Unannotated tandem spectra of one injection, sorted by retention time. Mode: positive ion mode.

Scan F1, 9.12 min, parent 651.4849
324.260[15%]
338.177[29%]
354.172[13%]
431.135[12%]
439.206[38%]
455.478[20%]
469.243[18%]
513.225[15%]
514.228[12%]
591.239[18%]
604.064[12%]
605.404[17%]
619.789[13%]
632.094[22%]
632.316[28%]
633.275[100%]
634.296[98%]
635.245[25%]

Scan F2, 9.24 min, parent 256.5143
105.990[11%]
140.084[11%]
167.021[14%]
173.087[88%]
211.997[33%]
213.146[10%]
218.148[56%]
219.110[26%]
221.272[13%]
226.241[36%]
233.864[11%]
237.154[100%]
238.172[49%]
239.116[32%]
241.177[14%]
245.180[22%]
250.178[15%]
254.834[18%]

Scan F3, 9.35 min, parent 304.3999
137.157[2%]
157.071[4%]
190.174[3%]
212.201[100%]
213.241[13%]
229.219[4%]
243.122[3%]
244.955[2%]
258.178[3%]
267.064[2%]
275.092[3%]
280.240[3%]
280.809[4%]
285.221[17%]
286.065[2%]
287.185[6%]
289.058[3%]
295.272[3%]

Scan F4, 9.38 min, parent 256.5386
143.155[13%]
171.153[30%]
173.053[14%]
181.072[10%]
185.144[11%]
199.141[14%]
209.102[13%]
213.161[18%]
213.908[22%]
219.195[43%]
220.194[21%]
224.959[10%]
227.163[27%]
231.800[22%]
233.982[14%]
237.170[100%]
238.164[31%]
251.865[16%]

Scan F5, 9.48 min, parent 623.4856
351.119[7%]
369.104[24%]
370.097[9%]
406.133[5%]
423.176[100%]
424.239[21%]
441.165[17%]
442.135[6%]
477.257[34%]
478.148[10%]
495.157[51%]
496.198[11%]
507.149[4%]
551.133[62%]
552.121[16%]
569.145[67%]
570.145[22%]
612.835[5%]

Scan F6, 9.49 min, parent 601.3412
183.080[11%]
201.116[41%]
311.100[11%]
329.119[36%]
383.175[17%]
401.150[100%]
402.115[32%]
511.219[28%]
526.149[10%]
529.143[94%]
530.091[14%]
543.127[10%]
582.233[13%]
583.313[47%]
584.240[14%]
590.625[22%]
591.672[16%]
592.123[15%]

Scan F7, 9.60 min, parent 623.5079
369.136[32%]
423.198[92%]
424.170[22%]
441.174[15%]
477.167[30%]
478.261[17%]
495.171[22%]
551.185[84%]
552.135[20%]
569.145[47%]
570.085[17%]
570.256[18%]
578.159[21%]
594.685[14%]
605.296[14%]
606.255[29%]
607.377[17%]
621.339[100%]

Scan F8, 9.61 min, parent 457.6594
158.091[17%]
158.998[1%]
202.057[4%]
247.137[2%]
265.155[2%]
282.114[1%]
282.284[2%]
300.286[2%]
334.264[2%]
354.436[1%]
380.312[40%]
381.288[7%]
398.311[100%]
399.279[23%]
400.291[4%]
418.253[1%]
429.866[1%]
439.285[4%]

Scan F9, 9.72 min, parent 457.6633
158.081[14%]
241.099[3%]
265.238[3%]
270.237[3%]
282.271[4%]
325.177[6%]
380.314[42%]
381.346[7%]
398.335[100%]
399.325[22%]
400.276[5%]
401.179[3%]
413.200[4%]
438.204[5%]
439.268[10%]
440.354[7%]
441.012[3%]
441.300[6%]

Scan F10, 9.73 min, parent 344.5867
103.072[2%]
120.130[100%]
121.138[10%]
123.991[2%]
161.113[3%]
188.053[2%]
244.890[5%]
267.022[2%]
282.248[7%]
283.179[3%]
298.062[2%]
298.308[3%]
300.289[81%]
301.299[19%]
301.801[3%]
308.084[3%]
325.056[7%]
325.927[2%]

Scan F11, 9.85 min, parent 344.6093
120.155[97%]
134.080[19%]
163.144[40%]
186.189[9%]
187.216[13%]
240.157[10%]
244.928[95%]
282.273[12%]
283.107[13%]
298.154[19%]
300.329[100%]
301.296[21%]
301.899[10%]
324.998[12%]
325.266[18%]
326.131[25%]
327.135[20%]
334.897[9%]

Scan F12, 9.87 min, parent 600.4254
172.053[9%]
201.110[3%]
244.184[5%]
245.179[4%]
412.362[14%]
413.448[5%]
455.384[3%]
456.420[4%]
552.335[6%]
565.441[8%]
566.394[4%]
580.376[9%]
581.374[8%]
582.443[100%]
583.368[87%]
583.626[6%]
584.371[52%]
585.373[7%]

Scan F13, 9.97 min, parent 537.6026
155.011[6%]
171.038[4%]
186.089[5%]
199.110[19%]
215.013[12%]
243.114[11%]
271.092[26%]
287.102[33%]
288.052[5%]
303.062[31%]
309.929[4%]
317.131[7%]
331.159[10%]
425.150[100%]
426.160[29%]
427.209[7%]
465.198[27%]
529.091[5%]

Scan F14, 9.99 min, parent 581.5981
169.054[17%]
213.072[17%]
243.099[28%]
243.807[14%]
259.150[23%]
287.178[20%]
331.133[100%]
332.093[30%]
333.186[14%]
347.064[26%]
376.153[15%]
405.188[15%]
469.171[87%]
470.209[14%]
509.140[52%]
510.240[22%]
550.234[17%]
565.299[22%]

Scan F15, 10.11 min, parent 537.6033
199.043[25%]
215.079[11%]
243.145[20%]
271.210[19%]
287.085[35%]
303.048[14%]
331.067[12%]
425.176[100%]
426.197[16%]
439.207[11%]
465.197[44%]
466.191[33%]
513.516[14%]
518.204[12%]
519.251[29%]
520.202[20%]
521.206[19%]
526.030[11%]

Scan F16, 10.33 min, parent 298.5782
181.134[13%]
187.178[11%]
201.116[9%]
213.147[7%]
215.059[15%]
218.961[7%]
221.116[7%]
226.991[12%]
229.137[100%]
242.979[14%]
253.147[18%]
257.303[7%]
263.071[9%]
268.336[28%]
269.289[13%]
272.210[10%]
279.196[8%]
281.156[88%]

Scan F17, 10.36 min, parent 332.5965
130.116[1%]
136.174[3%]
147.094[3%]
163.157[1%]
189.109[3%]
215.128[3%]
229.202[2%]
240.257[100%]
241.241[13%]
253.183[12%]
254.153[2%]
271.141[20%]
272.069[2%]
289.117[2%]
302.972[1%]
313.220[6%]
314.230[4%]
316.175[2%]

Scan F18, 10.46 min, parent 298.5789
163.022[34%]
175.146[21%]
203.178[42%]
204.115[16%]
225.146[17%]
228.986[14%]
238.270[29%]
253.116[62%]
254.990[29%]
264.147[44%]
268.272[35%]
270.241[21%]
279.301[43%]
279.994[100%]
280.151[30%]
281.302[45%]
297.031[2%]

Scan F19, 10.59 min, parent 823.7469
290.022[35%]
590.772[26%]
624.268[36%]
657.321[42%]
678.385[26%]
699.366[23%]
709.650[42%]
736.447[23%]
751.209[44%]
765.428[27%]
769.339[26%]
770.079[30%]
781.491[22%]
803.437[55%]
804.269[23%]
805.371[100%]
806.362[76%]
821.297[27%]

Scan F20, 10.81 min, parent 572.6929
215.108[50%]
216.027[8%]
283.277[100%]
284.218[21%]
297.297[8%]
316.307[11%]
455.251[7%]
490.915[6%]
491.208[8%]
526.308[7%]
529.301[7%]
537.281[10%]
553.181[16%]
553.417[17%]
554.302[57%]
554.531[7%]
555.288[30%]
556.333[17%]

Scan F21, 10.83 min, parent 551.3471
236.070[61%]
287.121[23%]
294.096[33%]
299.083[32%]
303.097[26%]
343.229[20%]
425.207[100%]
426.176[22%]
452.124[30%]
453.085[44%]
465.229[44%]
466.137[28%]
532.056[35%]
532.345[48%]
533.334[39%]
534.186[29%]
534.417[24%]
535.241[27%]

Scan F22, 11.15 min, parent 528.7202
154.117[2%]
172.115[4%]
255.133[5%]
272.140[6%]
273.138[22%]
274.076[2%]
411.192[3%]
473.329[14%]
483.396[3%]
487.174[3%]
500.354[3%]
501.359[5%]
502.373[2%]
509.261[5%]
509.967[2%]
510.342[100%]
511.324[57%]
512.275[14%]

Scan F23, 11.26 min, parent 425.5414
281.074[8%]
283.155[9%]
285.332[8%]
309.195[6%]
311.225[7%]
338.104[7%]
342.364[6%]
343.164[7%]
354.282[15%]
365.179[100%]
366.180[29%]
389.074[9%]
389.325[10%]
402.177[8%]
406.302[8%]
407.242[81%]
408.241[42%]
409.443[7%]

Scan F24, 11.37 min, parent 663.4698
481.201[36%]
482.274[21%]
496.322[10%]
543.357[100%]
544.363[29%]
551.303[46%]
552.246[12%]
583.334[9%]
584.169[7%]
607.275[90%]
608.313[25%]
643.381[11%]
644.285[17%]
644.560[7%]
645.264[7%]
646.391[14%]
647.240[8%]
661.366[20%]

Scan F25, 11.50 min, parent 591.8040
256.109[65%]
512.653[67%]
513.194[46%]
517.152[64%]
517.657[43%]
518.210[48%]
518.665[58%]
526.190[100%]
526.652[71%]
527.189[37%]
568.668[51%]
581.161[97%]
581.653[96%]
582.206[95%]
582.648[92%]
583.129[38%]
583.713[84%]
584.219[41%]

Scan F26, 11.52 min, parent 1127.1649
595.334[2%]
596.367[2%]
696.328[6%]
714.394[8%]
715.366[4%]
807.373[2%]
808.506[1%]
825.366[5%]
843.398[22%]
844.394[10%]
908.473[7%]
909.433[2%]
1090.602[8%]
1091.594[6%]
1108.608[100%]
1108.823[9%]
1109.544[70%]
1110.653[2%]

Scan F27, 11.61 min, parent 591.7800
256.275[64%]
512.188[48%]
512.687[30%]
517.186[45%]
517.689[35%]
518.192[42%]
526.154[77%]
526.662[43%]
527.150[33%]
535.144[29%]
535.641[30%]
572.598[32%]
573.315[29%]
581.193[100%]
581.697[81%]
582.240[40%]
582.677[86%]
583.725[41%]

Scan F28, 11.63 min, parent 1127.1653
595.272[2%]
631.189[2%]
696.380[2%]
708.402[2%]
714.385[8%]
715.284[2%]
808.284[1%]
825.358[4%]
826.363[1%]
843.367[18%]
844.385[8%]
908.454[4%]
909.548[2%]
926.434[2%]
1090.655[4%]
1091.580[6%]
1108.639[100%]
1109.545[55%]

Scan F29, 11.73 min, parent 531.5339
249.899[18%]
254.147[34%]
349.115[46%]
391.181[19%]
403.196[28%]
406.116[20%]
415.147[19%]
451.300[31%]
487.286[33%]
490.114[29%]
490.835[17%]
497.110[40%]
512.291[49%]
512.555[20%]
513.321[100%]
515.266[74%]
521.616[23%]
529.368[18%]

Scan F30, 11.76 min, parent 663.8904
495.287[19%]
543.293[17%]
544.331[8%]
551.255[61%]
552.279[26%]
607.299[100%]
608.297[40%]
619.242[10%]
622.119[8%]
627.261[8%]
629.251[7%]
644.110[11%]
644.376[10%]
645.269[20%]
646.341[10%]
647.378[24%]
658.379[14%]
661.329[7%]

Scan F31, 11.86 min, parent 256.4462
121.118[19%]
123.097[36%]
128.134[20%]
130.139[100%]
133.116[16%]
137.178[11%]
144.141[86%]
145.095[16%]
172.192[49%]
173.220[15%]
183.044[30%]
186.184[75%]
200.124[18%]
214.219[24%]
219.175[15%]
228.261[33%]
233.771[22%]
251.220[11%]

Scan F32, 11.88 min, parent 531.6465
172.151[19%]
207.150[24%]
254.103[18%]
274.084[24%]
301.136[32%]
310.151[56%]
313.273[21%]
323.126[40%]
324.199[29%]
345.211[21%]
430.937[17%]
486.243[45%]
486.721[44%]
512.248[100%]
513.302[59%]
514.200[29%]
515.321[32%]
522.229[58%]

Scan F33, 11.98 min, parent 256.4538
116.110[62%]
130.146[20%]
144.105[21%]
149.129[13%]
158.136[17%]
173.006[12%]
185.230[14%]
186.119[26%]
187.116[13%]
199.087[12%]
201.118[19%]
215.154[19%]
219.174[13%]
227.235[13%]
233.922[16%]
237.195[100%]
238.206[20%]
244.991[14%]

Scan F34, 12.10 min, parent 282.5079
109.140[9%]
114.122[4%]
123.154[6%]
135.134[14%]
137.135[6%]
142.171[4%]
149.154[11%]
151.145[5%]
163.154[11%]
165.180[4%]
167.157[4%]
177.170[12%]
184.183[5%]
191.185[8%]
247.226[100%]
248.219[16%]
265.235[90%]
266.169[12%]

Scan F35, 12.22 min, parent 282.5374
128.165[5%]
135.163[10%]
149.174[10%]
151.119[5%]
153.155[6%]
156.118[3%]
163.146[9%]
165.197[5%]
167.199[5%]
177.143[9%]
191.130[7%]
198.205[4%]
223.057[3%]
226.188[3%]
247.241[100%]
248.254[13%]
265.238[85%]
266.235[6%]

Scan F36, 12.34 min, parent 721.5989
393.185[15%]
397.303[100%]
398.199[26%]
549.332[18%]
554.717[21%]
605.229[16%]
627.293[37%]
628.305[34%]
630.299[22%]
647.308[24%]
683.295[25%]
685.395[15%]
701.425[48%]
702.221[28%]
702.418[16%]
703.352[55%]
704.537[24%]
719.394[91%]

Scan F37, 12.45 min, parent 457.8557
163.166[2%]
212.186[18%]
213.199[2%]
251.000[3%]
273.303[2%]
279.187[4%]
316.178[2%]
366.423[100%]
367.455[32%]
413.180[5%]
421.358[3%]
422.272[2%]
423.225[2%]
438.217[4%]
439.061[2%]
439.285[3%]
440.054[2%]
440.360[3%]

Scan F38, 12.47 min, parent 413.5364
213.007[29%]
232.940[33%]
233.959[30%]
240.132[25%]
241.155[27%]
245.032[37%]
258.952[23%]
260.978[21%]
272.978[100%]
287.009[29%]
289.071[24%]
300.957[37%]
338.147[54%]
394.208[33%]
396.183[31%]
396.440[80%]
397.028[33%]
397.418[19%]

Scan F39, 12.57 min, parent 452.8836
184.225[4%]
312.373[100%]
313.346[19%]
314.349[2%]

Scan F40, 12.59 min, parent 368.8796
117.053[100%]
170.084[90%]
174.928[50%]
211.022[70%]
214.991[99%]
257.178[67%]
259.178[46%]
302.783[52%]
307.304[57%]
323.079[46%]
325.316[82%]
327.142[72%]
341.745[90%]
346.678[45%]
349.720[52%]
351.262[42%]
352.155[72%]
367.022[52%]

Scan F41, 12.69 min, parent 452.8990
172.176[6%]
184.209[6%]
244.310[1%]
272.250[1%]
310.357[13%]
311.154[2%]
312.369[100%]
313.362[28%]
346.075[2%]
384.212[1%]
411.080[2%]
423.170[1%]
430.055[1%]
430.392[2%]
430.830[2%]
434.285[3%]
435.216[3%]
440.110[2%]

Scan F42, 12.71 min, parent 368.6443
159.116[43%]
159.991[37%]
173.144[66%]
199.027[37%]
229.194[39%]
233.254[34%]
241.187[64%]
243.117[58%]
255.141[33%]
268.205[38%]
269.150[45%]
311.222[38%]
322.081[53%]
326.151[78%]
327.030[100%]
345.679[50%]
349.171[64%]
351.241[51%]

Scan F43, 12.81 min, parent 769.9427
279.150[31%]
281.121[18%]
295.137[46%]
309.149[100%]
310.164[21%]
311.156[40%]
325.132[97%]
326.155[16%]
327.105[18%]
339.177[14%]
391.231[15%]
410.217[25%]
411.195[89%]
412.200[15%]
413.216[28%]
763.490[21%]
764.459[17%]
766.464[15%]

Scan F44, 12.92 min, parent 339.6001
167.140[5%]
185.185[7%]
191.177[4%]
199.188[6%]
205.162[5%]
209.227[6%]
213.214[8%]
223.216[5%]
227.194[8%]
237.239[6%]
241.197[5%]
255.254[10%]
269.238[8%]
283.181[6%]
303.324[29%]
304.299[10%]
321.307[100%]
322.283[14%]

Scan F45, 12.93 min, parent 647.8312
210.033[6%]
301.066[6%]
347.139[6%]
369.237[6%]
441.250[10%]
456.522[6%]
483.584[6%]
517.240[5%]
596.683[7%]
599.740[5%]
611.383[100%]
612.385[29%]
617.393[5%]
628.280[5%]
629.309[12%]
630.593[10%]
637.154[6%]
646.296[8%]

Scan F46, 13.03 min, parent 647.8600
301.153[7%]
333.268[10%]
385.181[9%]
441.258[43%]
489.202[7%]
527.258[7%]
547.252[7%]
591.236[9%]
603.391[8%]
606.646[7%]
607.152[8%]
611.352[100%]
612.361[35%]
613.318[20%]
629.451[14%]
630.203[8%]
631.019[7%]
638.756[12%]

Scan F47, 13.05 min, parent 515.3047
228.144[25%]
229.188[28%]
256.273[31%]
257.280[75%]
283.172[61%]
283.347[32%]
284.272[100%]
311.359[20%]
345.178[26%]
455.330[35%]
474.095[22%]
487.815[21%]
495.289[22%]
496.281[49%]
496.561[24%]
497.362[30%]
499.266[45%]
513.229[41%]

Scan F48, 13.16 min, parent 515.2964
256.211[21%]
257.251[20%]
283.338[24%]
284.216[17%]
395.199[26%]
422.514[35%]
457.381[15%]
485.286[21%]
495.211[18%]
496.382[26%]
497.370[29%]
498.312[18%]
499.204[22%]
504.817[47%]
505.327[36%]
507.240[100%]
507.752[66%]
513.298[47%]

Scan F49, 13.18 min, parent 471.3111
213.065[41%]
228.076[46%]
339.197[65%]
340.202[41%]
357.270[92%]
359.191[45%]
381.229[51%]
399.260[43%]
413.237[45%]
424.403[38%]
425.225[68%]
428.207[68%]
429.108[55%]
434.207[50%]
451.248[76%]
452.275[100%]
453.147[53%]
469.287[93%]

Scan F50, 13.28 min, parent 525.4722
211.109[11%]
243.113[14%]
256.289[10%]
268.266[28%]
270.297[81%]
271.271[15%]
282.212[8%]
283.274[100%]
297.279[12%]
327.082[8%]
451.251[8%]
464.194[11%]
481.177[9%]
483.240[7%]
506.557[11%]
507.269[19%]
508.386[13%]
509.338[22%]

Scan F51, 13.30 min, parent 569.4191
189.102[13%]
287.079[18%]
319.252[13%]
327.147[14%]
371.160[22%]
383.219[15%]
477.273[12%]
495.276[12%]
508.384[22%]
523.334[16%]
527.192[12%]
535.391[13%]
550.330[21%]
551.304[60%]
552.364[20%]
552.617[25%]
553.285[29%]
567.585[100%]

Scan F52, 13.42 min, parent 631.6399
320.292[2%]
334.131[2%]
375.192[15%]
377.200[3%]
467.160[3%]
492.335[2%]
499.203[4%]
573.409[36%]
574.286[14%]
574.443[5%]
595.353[27%]
596.379[7%]
601.200[100%]
602.197[20%]
612.473[5%]
613.158[5%]
615.323[4%]
629.434[5%]

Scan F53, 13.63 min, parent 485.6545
184.116[72%]
200.209[32%]
216.959[37%]
219.141[39%]
244.069[50%]
255.111[27%]
256.192[100%]
257.241[23%]
396.272[49%]
407.178[85%]
425.209[53%]
441.305[46%]
445.113[44%]
448.772[54%]
453.023[67%]
466.296[61%]
467.678[39%]
469.259[30%]

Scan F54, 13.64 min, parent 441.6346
135.152[23%]
147.111[24%]
161.160[18%]
175.188[25%]
189.017[29%]
191.154[25%]
215.134[20%]
230.165[21%]
231.110[25%]
233.172[30%]
235.105[25%]
253.147[23%]
285.179[25%]
287.256[91%]
371.210[22%]
399.209[19%]
407.305[27%]
423.328[100%]

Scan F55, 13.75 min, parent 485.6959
295.326[39%]
305.065[82%]
313.213[60%]
369.224[36%]
373.171[52%]
394.362[38%]
395.297[45%]
423.056[46%]
428.284[45%]
429.374[47%]
439.318[36%]
441.267[100%]
443.229[59%]
463.246[36%]
466.341[71%]
467.391[98%]
468.249[59%]
469.234[36%]

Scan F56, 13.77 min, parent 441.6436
149.106[40%]
175.165[28%]
185.068[64%]
191.177[27%]
199.053[32%]
257.199[39%]
267.296[35%]
270.163[33%]
283.193[32%]
299.157[28%]
315.078[42%]
344.209[27%]
396.290[28%]
399.154[42%]
422.320[32%]
423.282[100%]
424.425[63%]
425.375[91%]

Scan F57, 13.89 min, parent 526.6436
270.288[100%]
271.247[14%]
282.267[13%]
283.211[11%]
300.259[18%]
301.214[7%]
327.207[10%]
397.222[7%]
447.230[43%]
448.288[7%]
484.271[20%]
485.104[6%]
491.350[9%]
507.281[10%]
508.338[18%]
508.585[6%]
509.479[18%]
510.255[11%]

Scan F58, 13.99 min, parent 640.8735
283.264[100%]
284.302[29%]
285.231[6%]
311.341[10%]
312.293[7%]
343.231[4%]
359.246[5%]
467.376[5%]
594.331[5%]
595.422[8%]
597.458[4%]
603.271[5%]
605.293[5%]
621.305[7%]
622.353[5%]
623.299[8%]
624.361[4%]
625.385[4%]

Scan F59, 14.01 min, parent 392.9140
113.147[14%]
149.052[100%]
150.041[8%]
151.064[1%]
167.001[28%]
168.040[2%]
260.054[8%]
260.822[18%]
261.053[2%]
278.248[3%]
279.075[47%]
280.081[11%]
281.146[21%]
282.125[3%]
323.239[1%]
330.054[1%]
375.288[2%]

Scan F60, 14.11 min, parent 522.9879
233.022[1%]
270.326[72%]
272.330[2%]
296.243[3%]
297.751[1%]
298.371[100%]
299.311[15%]
300.345[4%]
393.257[2%]
461.363[1%]
482.116[1%]
495.366[2%]
521.115[1%]

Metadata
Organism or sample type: Fungi
Acquired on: amaZon X
Preparation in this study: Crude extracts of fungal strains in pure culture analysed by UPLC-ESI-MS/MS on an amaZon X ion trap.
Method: UPLC-ESI-MS/MS, amaZon X
Setting: root endosphere isolate
Material: crude extract of pure fungal culture
Title: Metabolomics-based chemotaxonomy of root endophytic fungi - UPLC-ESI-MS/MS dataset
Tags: Endophytes, Fungi
